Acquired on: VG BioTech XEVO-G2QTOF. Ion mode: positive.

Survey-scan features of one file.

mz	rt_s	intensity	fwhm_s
409.161	275	4.5e2	1
664.205	276	8.1e2	2
465.130	276	4.7e2	1
535.110	276	3.9e2	3
433.111	276	5.7e2	0
535.100	276	3.8e2	1
706.234	276	7.2e2	2
660.248	276	6.2e2	1
565.218	276	3.7e2	2
835.293	276	3.8e2	2
665.386	276	3.7e2	2
834.265	277	6.8e2	1
133.102	277	4.3e2	2
128.950	277	3.8e2	1
646.269	277	8.2e2	1
209.157	277	4.9e2	1
119.085	277	9.8e2	3
464.135	277	4.8e2	1
620.252	277	4.0e2	2
647.262	277	3.8e2	1
163.038	278	5.0e2	1
110.019	278	4.4e2	1
665.379	278	4.0e2	2
678.249	278	8.4e2	1
588.265	278	8.3e2	1
423.106	278	5.9e2	3
636.244	278	5.2e2	0
652.225	279	9.7e2	1
463.122	279	6.3e2	1
1032.346	279	4.2e2	2
1016.374	279	3.9e2	2
646.272	279	3.9e2	1
605.261	279	1.1e3	3
233.192	279	3.9e2	1
209.152	279	5.2e2	2
629.150	279	3.9e2	2
665.391	279	3.8e2	1
664.218	279	8.1e2	1
588.257	279	5.8e2	1
1016.348	279	4.9e2	2
1279.419	279	5.2e2	1
491.168	280	6.9e2	2
590.271	280	4.4e2	1
636.236	280	5.2e2	1
590.278	280	8.2e2	3
491.164	280	4.4e2	1
779.262	280	4.4e2	3
661.256	280	4.0e2	1
666.210	280	4.0e2	1
663.234	280	3.8e2	1
635.217	281	1.0e3	1
604.264	281	1.1e3	2
606.273	281	7.7e2	3
651.235	281	1.2e3	2
663.254	281	6.9e2	2
173.155	281	3.8e2	3
646.184	282	4.1e2	3
539.348	282	3.9e2	2
528.202	282	7.4e2	2
630.274	283	9.6e2	4
834.277	283	5.5e2	3
546.213	283	4.0e2	3
417.156	283	3.9e2	1
1205.386	283	6.7e2	3
175.147	283	4.0e2	1
201.165	283	4.5e2	2
241.200	283	1.0e3	1
662.266	283	5.5e2	1
690.211	284	6.8e2	1
609.164	284	4.4e2	4
690.222	284	6.3e2	2
678.239	284	4.2e2	1
511.198	284	3.8e2	1
528.193	284	5.8e2	1
219.177	284	4.9e2	3
664.229	284	6.3e2	1
439.196	284	5.9e2	2
458.210	284	5.3e2	2
499.236	284	4.4e2	1
692.235	284	3.9e2	2
651.226	284	4.7e2	1
635.221	284	4.6e2	1
621.261	284	8.1e2	2
630.286	284	4.1e2	1
787.310	285	7.0e2	5
133.101	285	6.4e2	3
625.148	285	4.9e2	1
602.240	285	8.0e2	3
787.295	285	6.4e2	1
645.183	285	6.9e2	1
247.169	285	3.8e2	3
449.105	285	5.6e2	1
705.239	285	8.9e2	2
628.250	285	5.0e2	2
163.038	285	4.7e2	6
630.277	285	4.7e2	1
1290.362	285	4.0e2	0
566.212	285	5.6e2	2
646.266	286	4.4e2	2
1104.396	286	6.0e2	2
